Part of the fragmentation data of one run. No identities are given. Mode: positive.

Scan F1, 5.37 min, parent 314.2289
peak,Product m/z,rel_int
1,175.061,10000
2,186.057,9432
3,188.071,7377
4,146.060,6739
5,189.076,6171
6,185.083,4183
7,312.221,3263
8,120.043,2766
9,147.068,2695
10,172.067,2411
11,72.078,2270
12,216.101,2198
13,170.092,2128
14,174.058,2128
15,176.073,1914
16,201.071,1914
17,226.086,1914
18,161.046,1844
19,198.096,1844
20,278.194,1702
21,296.329,1702

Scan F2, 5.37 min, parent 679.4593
peak,Product m/z,rel_int
1,171.140,10000
2,163.149,7153
3,181.160,6875
4,153.126,6177
5,199.170,5654
6,239.091,2305
7,135.116,1945
8,200.171,1620
9,189.149,1251
10,153.054,945
11,171.070,936
12,182.165,936
13,147.064,918
14,164.153,837
15,293.138,756
16,159.063,747
17,154.129,639
18,240.091,621
19,129.058,549
20,213.080,549
21,85.027,540
22,275.112,486
23,172.145,477
24,183.068,468
25,201.078,468
26,139.112,459
27,195.069,459
28,175.133,432

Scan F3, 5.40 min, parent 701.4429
peak,Product m/z,rel_int
1,409.293,10000
2,315.108,8629
3,555.351,3717
4,410.292,2296
5,503.248,2064
6,211.130,1744
7,556.356,1583
8,333.122,1388
9,239.154,1317
10,357.196,1263
11,531.280,1175
12,316.112,996
13,571.305,925
14,334.118,889
15,169.051,836
16,201.098,765
17,504.235,730
18,664.084,711
19,85.031,694
20,181.164,676
21,394.230,676
22,317.123,640
23,245.035,623
24,187.077,605
25,503.131,605
26,171.041,587
27,519.198,516
28,350.082,463

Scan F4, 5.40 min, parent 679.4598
peak,Product m/z,rel_int
1,171.139,10000
2,153.129,8506
3,199.171,8125
4,181.160,7524
5,163.150,4802
6,239.093,2944
7,135.117,1542
8,257.102,1296
9,189.152,1254
10,200.174,1194
11,153.056,1059
12,275.112,854
13,97.070,817
14,111.047,813
15,293.129,701
16,85.030,637
17,147.069,632
18,154.133,618
19,172.141,520
20,107.088,492
21,217.181,460
22,83.086,450
23,79.057,427
24,164.154,423
25,201.078,423
26,136.123,390
27,182.162,367
28,171.061,344

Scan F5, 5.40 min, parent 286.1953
peak,Product m/z,rel_int
1,175.063,10000
2,186.055,9464
3,188.069,6664
4,200.069,3831
5,146.063,3255
6,176.062,3180
7,187.066,2030
8,189.078,2030
9,147.068,1838
10,214.091,1609
11,201.080,1379
12,202.080,1340
13,197.078,1187
14,129.069,1150
15,162.059,1111
16,168.086,1111
17,185.080,1111
18,174.063,958
19,240.101,958
20,284.340,919
21,213.113,805
22,271.936,805
23,163.059,728

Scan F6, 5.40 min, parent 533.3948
peak,Product m/z,rel_int
1,153.127,10000
2,181.159,5156
3,137.137,3643
4,171.139,3550
5,161.130,3518
6,135.116,3271
7,95.086,3240
8,199.171,2808
9,163.147,2715
10,97.060,2068
11,138.136,1420
12,179.146,1389
13,73.066,1173
14,97.104,1173
15,105.048,1111
16,230.162,1111
17,69.069,988
18,279.162,988
19,161.030,895
20,136.122,864
21,182.161,864
22,143.018,710
23,109.094,679
24,154.126,679
25,91.058,648
26,155.148,648
27,217.161,587
28,107.087,432

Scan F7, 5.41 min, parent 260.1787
peak,Product m/z,rel_int
1,175.065,10000
2,188.075,2490
3,186.055,1714
4,190.155,1633
5,136.077,980
6,147.063,857
7,187.062,857
8,258.167,653

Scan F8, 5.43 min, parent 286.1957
peak,Product m/z,rel_int
1,175.063,10000
2,186.056,9129
3,174.055,2732
4,189.080,2643
5,146.066,2433
6,188.075,2342
7,176.073,2102
8,202.087,1622
9,200.076,1592
10,187.060,1411
11,170.067,1171
12,147.066,1141
13,159.071,1141
14,284.332,1111
15,214.087,961
16,175.133,931
17,216.104,901
18,201.086,811
19,156.078,781
20,185.088,781
21,270.057,720
22,162.059,631
23,134.062,571

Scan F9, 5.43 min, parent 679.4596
peak,Product m/z,rel_int
1,181.158,10000
2,153.129,5923
3,171.138,5815
4,199.168,5112
5,163.150,3323
6,135.118,1876
7,182.167,1755
8,257.106,1600
9,139.143,1136
10,172.142,1067
11,369.291,930
12,154.134,912
13,293.119,895
14,275.116,878
15,97.066,861
16,95.085,844
17,201.083,826
18,200.168,792
19,153.057,740
20,217.182,740
21,473.333,688
22,173.139,671
23,171.072,654
24,378.966,620
25,85.030,602
26,111.055,602
27,143.064,602
28,157.123,602

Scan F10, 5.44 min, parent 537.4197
peak,Product m/z,rel_int
1,154.134,10000
2,180.144,9799
3,144.018,7601
4,181.155,6800
5,224.091,6401
6,286.170,6401
7,371.202,5801
8,303.182,5399
9,153.133,5201
10,293.189,5201
11,395.283,5201
12,269.168,5000
13,164.143,4799
14,168.160,4400
15,182.160,4400
16,498.289,3200

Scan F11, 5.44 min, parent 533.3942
peak,Product m/z,rel_int
1,153.127,10000
2,161.137,5400
3,135.116,4255
4,171.141,4175
5,163.148,3005
6,181.159,2847
7,179.148,2820
8,154.136,2155
9,162.132,1755
10,81.072,1197
11,109.097,1064
12,137.127,1064
13,121.100,1011
14,292.153,1011
15,155.140,905
16,139.112,825
17,97.103,771
18,105.074,771
19,127.071,771
20,107.085,745
21,185.158,745
22,143.109,718
23,241.961,718
24,136.129,665
25,387.225,665
26,111.088,638
27,531.383,638
28,89.008,612

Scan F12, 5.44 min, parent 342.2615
peak,Product m/z,rel_int
1,159.073,10000
2,198.094,6861
3,172.079,5580
4,188.078,5580
5,147.133,4768
6,186.089,4420
7,199.106,4071
8,146.052,3722
9,175.061,3488
10,226.118,3488
11,230.046,3488
12,205.058,3373
13,216.110,3256
14,189.090,3139
15,227.126,3139
16,252.150,3139
17,160.077,2907
18,197.078,2790
19,215.081,2676
20,187.097,2441
21,200.123,2441
22,273.230,2441
23,324.337,2441
24,156.039,2326
25,219.176,2210
26,324.245,2210

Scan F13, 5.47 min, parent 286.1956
peak,Product m/z,rel_int
1,186.058,10000
2,175.066,9582
3,187.062,1868
4,188.074,1648
5,146.065,1604
6,202.092,1495
7,147.071,1319
8,174.058,791
9,176.070,791
10,148.073,747
11,134.062,681
12,162.059,637
13,244.168,615
14,201.079,571
15,216.017,571
16,284.168,505
17,208.063,418
18,284.336,374

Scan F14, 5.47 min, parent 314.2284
peak,Product m/z,rel_int
1,175.064,10000
2,186.058,10000
3,146.060,5935
4,174.052,4878
5,312.198,3251
6,187.048,2763
7,188.075,2763
8,296.335,2682
9,148.039,2439
10,172.084,2439
11,209.011,2439
12,214.091,2113
13,141.020,1869
14,224.149,1707
15,212.063,1545

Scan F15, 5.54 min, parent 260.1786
peak,Product m/z,rel_int
1,175.061,10000
2,176.068,5227
3,147.062,4323
4,186.061,4131
5,172.067,2388
6,148.069,2195
7,258.156,1936
8,155.068,1872
9,188.066,1742
10,135.060,1613
11,174.054,1613
12,103.064,1419

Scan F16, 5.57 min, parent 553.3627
peak,Product m/z,rel_int
1,357.189,10000
2,407.278,7923
3,211.130,7280
4,187.063,1752
5,408.287,1339
6,169.052,1254
7,358.198,926
8,212.140,812
9,245.034,613
10,359.192,598
11,389.264,541
12,409.286,541
13,239.173,470
14,441.239,470
15,330.217,456
16,206.027,427
17,383.197,399
18,170.050,370
19,466.384,370
20,264.006,356
21,223.052,342
22,230.152,342
23,254.147,342
24,409.156,342
25,171.140,328
26,229.137,328
27,299.123,313
28,410.298,313

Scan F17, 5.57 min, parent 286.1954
peak,Product m/z,rel_int
1,186.056,10000
2,175.064,8167
3,188.075,3496
4,202.086,3300
5,146.063,2744
6,200.072,1274
7,187.051,1209
8,228.107,1045
9,179.068,980
10,158.057,915
11,184.092,915
12,152.138,882
13,160.085,882
14,189.062,882
15,214.099,882
16,258.187,882
17,174.054,817
18,147.071,784
19,284.340,654
20,201.080,621

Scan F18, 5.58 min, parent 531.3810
peak,Product m/z,rel_int
1,153.129,10000
2,161.133,6655
3,171.140,6011
4,179.144,5840
5,137.134,5654
6,135.117,3401
7,181.158,1832
8,107.088,1131
9,95.087,1056
10,133.104,944
11,81.071,916
12,154.127,776
13,109.103,720
14,172.138,654
15,97.066,617
16,162.140,598
17,93.069,551
18,69.069,533
19,180.146,533
20,155.150,477
21,83.093,458
22,410.208,392
23,197.152,383
24,85.028,364
25,163.148,355
26,198.157,355
27,489.259,346
28,108.090,336

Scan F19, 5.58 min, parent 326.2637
peak,Product m/z,rel_int
1,172.073,10000
2,159.071,8323
3,198.093,5174
4,185.081,4755
5,184.079,4055
6,190.032,3987
7,174.080,2377
8,324.229,2377
9,143.010,2308
10,178.038,2237
11,200.105,2168
12,173.076,1958
13,180.033,1889
14,289.143,1677
15,284.211,1608
16,245.104,1539
17,160.085,1328
18,203.073,1328
19,227.087,1328

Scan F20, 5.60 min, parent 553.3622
peak,Product m/z,rel_int
1,357.191,10000
2,407.274,9640
3,211.130,6150
4,409.281,3561
5,358.197,1835
6,169.044,1619
7,203.021,1510
8,283.234,1510
9,385.215,1475
10,229.138,1403
11,158.998,1259
12,317.134,1223
13,495.695,1223
14,408.260,1187
15,410.302,1115
16,411.306,1115
17,241.169,1043
18,191.023,1008
19,315.151,971
20,239.164,935
21,429.245,935
22,451.243,935
23,187.062,900
24,384.170,900
25,163.156,863
26,263.199,863
27,286.181,863
28,303.226,863

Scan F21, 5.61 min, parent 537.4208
peak,Product m/z,rel_int
1,154.127,10000
2,153.128,9648
3,369.198,8238
4,164.156,6822
5,171.140,4588
6,497.271,4119
7,97.066,3999
8,422.380,3999
9,161.127,3883
10,371.214,3647
11,122.119,3531
12,200.168,3531
13,163.151,3411
14,341.312,3295
15,370.257,2824
16,71.048,2588
17,181.161,2588
18,199.186,2588
19,397.946,2470
20,172.151,2352

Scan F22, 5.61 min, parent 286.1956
peak,Product m/z,rel_int
1,186.055,10000
2,175.063,6871
3,200.075,1809
4,176.067,1594
5,147.069,1533
6,187.046,1503
7,146.063,1441
8,189.077,1227
9,202.084,1073
10,162.051,951
11,188.064,951
12,158.063,920
13,160.037,767
14,198.082,767
15,174.054,736
16,201.089,736
17,171.065,675
18,203.955,675
19,159.071,613
20,284.173,521

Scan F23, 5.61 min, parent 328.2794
peak,Product m/z,rel_int
1,326.249,10000
2,184.074,2725
3,159.068,1989
4,172.074,1730
5,185.083,1571
6,186.086,1352
7,160.069,1014
8,173.089,1014
9,98.978,696
10,263.106,696
11,281.050,596
12,153.004,537
13,168.077,517
14,180.050,517
15,188.074,517
16,200.105,477
17,174.096,437
18,285.179,437
19,197.087,418
20,277.121,398
21,146.068,378

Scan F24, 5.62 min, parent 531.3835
peak,Product m/z,rel_int
1,163.149,10000
2,153.128,8901
3,181.159,7935
4,161.132,6226
5,199.170,4771
6,171.139,4465
7,135.117,3394
8,179.142,3137
9,531.378,2959
10,137.131,2627
11,83.085,1887
12,154.131,1887
13,121.104,1608
14,182.160,1556
15,81.070,1122
16,200.139,1046
17,155.143,1021
18,97.068,995
19,115.082,969
20,211.970,893
21,453.928,893
22,107.086,867
23,73.066,842
24,95.085,816
25,111.117,765
26,125.095,714
27,187.036,714
28,83.038,612

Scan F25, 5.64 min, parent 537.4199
peak,Product m/z,rel_int
1,163.148,10000
2,97.103,9680
3,153.130,9680
4,199.170,9680
5,200.177,9680
6,171.140,7143
7,129.105,6348
8,521.101,5238
9,181.155,4762
10,139.142,4602
11,227.087,4127
12,492.393,4127
13,154.133,3969
14,189.160,3969
15,535.354,3969
16,123.121,3809
17,365.050,3809
18,443.289,3809
19,497.299,3809
20,172.134,3652
21,307.100,3652
22,381.252,3652

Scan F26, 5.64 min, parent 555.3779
peak,Product m/z,rel_int
1,409.290,10000
2,357.188,7649
3,211.131,5531
4,410.295,4080
5,553.340,4080
6,237.137,2667
7,385.219,2314
8,131.089,1882
9,386.218,1882
10,229.137,1764
11,239.164,1686
12,231.149,1608
13,358.197,1569
14,407.277,1373
15,221.114,1216
16,161.127,1177
17,240.169,1138
18,107.049,1059
19,411.369,1059
20,381.264,1020
21,212.140,981
22,357.285,981
23,232.148,941
24,187.062,902
25,468.325,902
26,383.208,863
27,219.024,823
28,451.215,784

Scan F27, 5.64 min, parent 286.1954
peak,Product m/z,rel_int
1,186.053,10000
2,175.064,7626
3,188.069,2104
4,174.056,1213
5,202.091,1089
6,128.049,941
7,147.067,866
8,176.061,866
9,129.054,792
10,214.081,792
11,189.077,693
12,146.064,668
13,159.070,668
14,162.050,619
15,217.095,594
16,201.080,569
17,229.118,470

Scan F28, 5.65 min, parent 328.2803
peak,Product m/z,rel_int
1,326.249,10000
2,172.075,2486
3,159.072,2303
4,185.080,1956
5,184.078,1938
6,187.096,694
7,226.111,640
8,229.118,621
9,259.109,603
10,214.123,567
11,186.095,530
12,245.114,512
13,263.115,493
14,149.134,475
15,160.071,475
16,289.099,457
17,231.100,439
18,198.081,420

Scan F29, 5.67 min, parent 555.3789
peak,Product m/z,rel_int
1,409.292,10000
2,357.187,5427
3,211.131,4063
4,410.295,3188
5,385.216,3165
6,386.225,1752
7,212.134,1558
8,239.168,1315
9,281.744,1217
10,169.054,1169
11,359.191,1071
12,411.310,1046
13,193.125,1023
14,553.339,974
15,187.062,900
16,358.176,779
17,274.136,681
18,240.170,608
19,173.139,584
20,182.160,560
21,453.262,535
22,298.219,487
23,426.252,462

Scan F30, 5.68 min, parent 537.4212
peak,Product m/z,rel_int
1,135.119,10000
2,181.163,8002
3,163.147,7277
4,153.126,6732
5,182.165,6549
6,115.075,6003
7,171.131,4546
8,93.076,4092
9,497.275,3820
10,121.079,3639
11,351.812,3002
12,154.125,2910
13,183.237,2818
14,369.218,2818
15,161.030,2729
16,164.154,2637
17,217.132,2637
18,83.083,2546
19,340.334,2456
20,203.009,2365
21,109.103,2273
22,111.083,2273
23,172.142,2184
24,136.121,2092
25,200.177,2092
26,280.163,1910
27,123.114,1728
28,173.139,1728

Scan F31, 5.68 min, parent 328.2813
peak,Product m/z,rel_int
1,326.249,10000
2,184.082,2315
3,172.076,1537
4,160.070,1447
5,159.063,1248
6,185.083,1193
7,193.816,1049
8,190.028,995
9,168.077,904
10,177.044,615
11,186.085,579
12,192.019,561
13,272.745,542
14,244.157,470
15,175.073,434
16,200.105,434
17,270.182,434
18,323.143,434
19,198.088,416
20,130.062,398
21,231.129,380
22,325.025,380
23,173.075,344

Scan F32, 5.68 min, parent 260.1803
peak,Product m/z,rel_int
1,175.062,10000
2,147.071,5153
3,176.066,4843
4,258.156,2655
5,200.069,2422
6,186.060,2109
7,172.075,1641

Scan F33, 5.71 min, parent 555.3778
peak,Product m/z,rel_int
1,409.293,10000
2,211.130,5483
3,357.187,4258
4,410.295,2435
5,239.156,2159
6,385.211,1638
7,187.062,1486
8,169.048,812
9,358.196,628
10,553.454,536
11,301.077,521
12,383.205,521
13,212.142,505
14,386.216,505
15,411.300,444
16,248.881,429
17,321.256,398
18,437.215,367
19,312.914,322
20,317.134,322
21,170.050,306
22,229.118,306

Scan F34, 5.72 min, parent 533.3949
peak,Product m/z,rel_int
1,181.159,10000
2,199.170,8477
3,153.127,8359
4,163.150,7505
5,171.138,7456
6,135.117,2245
7,83.085,1926
8,182.163,1373
9,125.095,1190
10,85.065,1089
11,109.101,1072
12,137.134,905
13,97.098,888
14,111.112,804
15,154.132,737
16,164.149,720
17,107.086,704
18,69.076,586
19,172.150,569
20,200.177,569
21,466.205,569
22,99.073,519
23,121.106,519
24,527.480,503
25,79.057,486
26,211.006,486
27,87.082,452
28,95.085,452

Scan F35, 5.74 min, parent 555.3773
peak,Product m/z,rel_int
1,357.189,10000
2,211.129,8534
3,409.291,7971
4,410.302,2430
5,358.194,2298
6,385.214,1948
7,187.058,1642
8,239.157,1598
9,169.046,1029
10,258.208,985
11,212.128,766
12,408.892,766
13,465.269,679
14,411.267,657
15,357.720,635
16,359.192,635
17,427.227,613
18,131.141,591
19,273.135,591
20,388.870,547
21,391.287,525
22,436.233,525
23,257.164,503
24,386.217,503
25,274.179,481
26,217.039,460
27,266.154,460
28,313.101,460

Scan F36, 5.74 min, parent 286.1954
peak,Product m/z,rel_int
1,186.055,10000
2,175.065,9663
3,188.074,3769
4,202.094,1270
5,159.063,1146
6,164.151,791
7,223.147,771
8,173.080,750
9,176.058,750
10,189.064,687
11,201.071,667
12,187.068,646
13,174.050,604
14,146.052,583
15,147.053,562
16,172.076,562
17,121.107,542
18,200.059,542
19,228.097,521
20,158.049,500
21,190.090,417
22,241.723,396

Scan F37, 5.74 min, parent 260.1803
peak,Product m/z,rel_int
1,175.064,10000
2,147.071,8526
3,258.156,6249
4,174.054,3978
5,186.052,3978
6,188.085,3637
7,146.063,3410
8,190.092,3296
9,159.067,2955
10,189.072,2841
11,161.046,2729
12,245.224,2386

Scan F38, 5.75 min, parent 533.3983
peak,Product m/z,rel_int
1,153.130,10000
2,181.161,6753
3,171.138,6587
4,163.149,6401
5,199.171,5044
6,154.130,1780
7,135.116,1743
8,172.142,1615
9,95.085,1248
10,83.085,1174
11,121.100,1083
12,200.177,715
13,533.392,642
14,81.070,624
15,97.091,624
16,139.149,624
17,182.156,624
18,93.070,605
19,119.087,587
20,125.103,551
21,179.145,551
22,307.090,551
23,129.090,532
24,143.015,532
25,161.030,532
26,231.178,532
27,211.090,514
28,111.088,477

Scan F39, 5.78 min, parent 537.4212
peak,Product m/z,rel_int
1,163.150,10000
2,181.159,4633
3,182.162,4633
4,164.154,3624
5,199.166,3027
6,283.273,2844
7,93.070,2797
8,497.276,2247
9,171.138,2064
10,369.206,2064
11,71.053,2018
12,154.132,1972
13,200.169,1927
14,153.131,1789
15,130.164,1697
16,135.114,1652
17,98.067,1605
18,111.083,1605
19,214.082,1605
20,243.133,1468
21,97.066,1330
22,126.095,1330
23,107.089,1284
24,109.101,1284
25,124.121,1238
26,172.138,1238
27,201.162,1238
28,103.058,1192

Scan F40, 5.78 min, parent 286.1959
peak,Product m/z,rel_int
1,186.057,10000
2,175.066,7538
3,188.075,2891
4,176.070,2579
5,160.069,1914
6,144.079,1875
7,187.059,1757
8,147.071,1563
9,133.060,1407
10,105.074,1172
11,174.058,1133
12,242.140,1133
13,200.060,1055
14,131.068,1016
15,202.085,1016
16,184.081,977
17,258.146,860
18,117.066,821
19,185.088,781
20,284.211,742

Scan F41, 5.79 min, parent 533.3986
peak,Product m/z,rel_int
1,153.128,10000
2,181.160,6660
3,163.148,5103
4,199.169,4365
5,171.137,3105
6,135.116,2480
7,164.151,1282
8,139.113,1171
9,97.063,839
10,154.134,811
11,83.085,735
12,182.166,630
13,121.103,527
14,95.082,485
15,111.081,485
16,93.070,416
17,71.053,409
18,172.147,409
19,107.089,340
20,157.123,333
21,69.074,312
22,99.079,312

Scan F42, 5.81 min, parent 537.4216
peak,Product m/z,rel_int
1,163.150,10000
2,199.169,8784
3,153.128,7593
4,182.164,6677
5,154.132,4725
6,171.138,4603
7,164.153,4513
8,181.160,3995
9,172.144,2714
10,135.113,2196
11,83.091,2165
12,136.119,2012
13,155.134,1738
14,200.171,1585
15,125.095,1311
16,340.321,1280
17,121.105,1189
18,112.120,1128
19,98.073,1068
20,141.149,1068
21,96.089,1036
22,122.112,1036
23,369.211,976
24,283.255,945
25,201.180,884
26,102.090,854
27,111.086,854
28,286.186,823

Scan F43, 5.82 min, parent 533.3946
peak,Product m/z,rel_int
1,181.158,10000
2,163.149,9473
3,153.128,9380
4,199.169,5127
5,171.138,5083
6,135.118,2754
7,97.066,1826
8,93.071,983
9,154.131,920
10,182.161,906
11,83.084,822
12,107.087,639
13,139.113,583
14,85.031,569
15,164.152,548
16,115.075,471
17,81.070,457
18,172.151,379
19,125.095,372
20,126.097,337
21,123.118,302

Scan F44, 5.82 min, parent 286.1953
peak,Product m/z,rel_int
1,175.065,10000
2,186.057,9506
3,188.073,7633
4,146.061,5910
5,184.076,3843
6,147.068,2511
7,200.075,2215
8,77.041,1872
9,201.080,1822
10,148.070,1674
11,159.071,1576
12,176.070,1428
13,270.193,1330
14,162.067,1281
15,115.047,1182
16,187.062,1182
17,284.351,1083
18,119.054,936

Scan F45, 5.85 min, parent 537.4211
peak,Product m/z,rel_int
1,340.314,10000
2,153.130,7087
3,163.148,6020
4,154.133,4759
5,227.096,3883
6,172.140,3690
7,181.166,3593
8,498.280,3397
9,182.169,3300
10,109.097,3010
11,135.126,2913
12,433.932,2816
13,81.070,2719
14,299.025,2524
15,346.145,2524
16,491.305,2524
17,387.249,2427
18,497.276,2233
19,476.290,2136
20,125.138,1845
21,171.140,1845
22,199.171,1845
23,370.219,1845
24,369.208,1553

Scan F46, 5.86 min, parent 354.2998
peak,Product m/z,rel_int
1,352.270,10000
2,159.068,8067
3,172.077,7313
4,186.095,5053
5,200.872,3440
6,201.107,3440
7,117.080,3011
8,174.090,2903
9,173.080,2796
10,213.150,2688
11,212.127,2580
12,160.077,2258
13,311.292,2258
14,228.157,2151

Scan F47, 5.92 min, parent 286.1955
peak,Product m/z,rel_int
1,175.063,10000
2,186.054,8733
3,176.074,1918
4,244.128,1877
5,147.062,1632
6,104.044,1510
7,196.077,1510
8,156.078,1346
9,144.087,1306
10,174.089,1306
11,188.070,1265
12,200.067,1265
13,202.085,1224
14,201.074,1183
15,194.083,1102
16,231.964,1102
17,228.097,1061
18,184.080,979
19,240.229,898

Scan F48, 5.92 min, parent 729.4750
peak,Product m/z,rel_int
1,437.328,10000
2,315.106,5678
3,438.326,5339
4,333.120,5000
5,531.275,4868
6,685.444,4326
7,239.161,3717
8,316.113,3514
9,584.383,3244
10,686.442,3109
11,583.389,2434
12,587.490,2298
13,296.274,2095
14,123.129,1893
15,164.151,1824
16,519.271,1824
17,153.122,1757
18,153.051,1690
19,178.974,1690
20,385.216,1622
21,320.834,1555
22,199.151,1487
23,377.182,1487
24,419.268,1487
25,503.252,1487
26,585.368,1487
27,469.155,1284
28,625.390,1149

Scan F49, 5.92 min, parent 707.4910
peak,Product m/z,rel_int
1,181.160,10000
2,163.149,8447
3,199.172,6006
4,182.164,1519
5,293.124,1396
6,275.112,1378
7,227.203,1327
8,171.141,1169
9,139.117,1047
10,157.051,960
11,171.069,942
12,153.126,803
13,153.059,715
14,123.114,663
15,209.192,663
16,91.058,646
17,210.212,611
18,217.184,611
19,397.337,611
20,84.087,593
21,85.031,593
22,154.129,576
23,239.105,576
24,295.934,576
25,85.104,558
26,159.071,558
27,107.089,541
28,111.076,524

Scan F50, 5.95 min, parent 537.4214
peak,Product m/z,rel_int
1,340.317,10000
2,173.081,3654
3,370.196,2693
4,357.118,2596
5,365.112,2404
6,369.211,2404
7,391.981,2404
8,241.050,2307
9,284.265,2307
10,286.116,2307
11,343.188,2307
12,297.142,2211
13,283.288,2115
14,535.327,2115
15,227.088,2018
16,363.178,2018
17,341.337,1827
18,534.625,1730

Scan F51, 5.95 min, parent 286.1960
peak,Product m/z,rel_int
1,186.057,10000
2,175.067,9729
3,188.071,3852
4,187.057,3347
5,202.088,2686
6,176.069,2607
7,201.080,1907
8,215.091,1518
9,162.059,1362
10,189.076,1362
11,270.194,1362
12,159.068,1285
13,164.871,1285
14,186.165,1285
15,171.066,1245
16,142.067,1207
17,273.167,1090
18,130.063,1050
19,180.025,1050
20,174.049,1012
21,200.082,1012
22,244.138,973
23,147.067,934
24,172.076,934
25,197.105,934
26,216.101,895
27,207.053,856
28,132.077,817

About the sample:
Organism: Pseudomonas aeruginosa
Instrument: microTOF LC
Preparation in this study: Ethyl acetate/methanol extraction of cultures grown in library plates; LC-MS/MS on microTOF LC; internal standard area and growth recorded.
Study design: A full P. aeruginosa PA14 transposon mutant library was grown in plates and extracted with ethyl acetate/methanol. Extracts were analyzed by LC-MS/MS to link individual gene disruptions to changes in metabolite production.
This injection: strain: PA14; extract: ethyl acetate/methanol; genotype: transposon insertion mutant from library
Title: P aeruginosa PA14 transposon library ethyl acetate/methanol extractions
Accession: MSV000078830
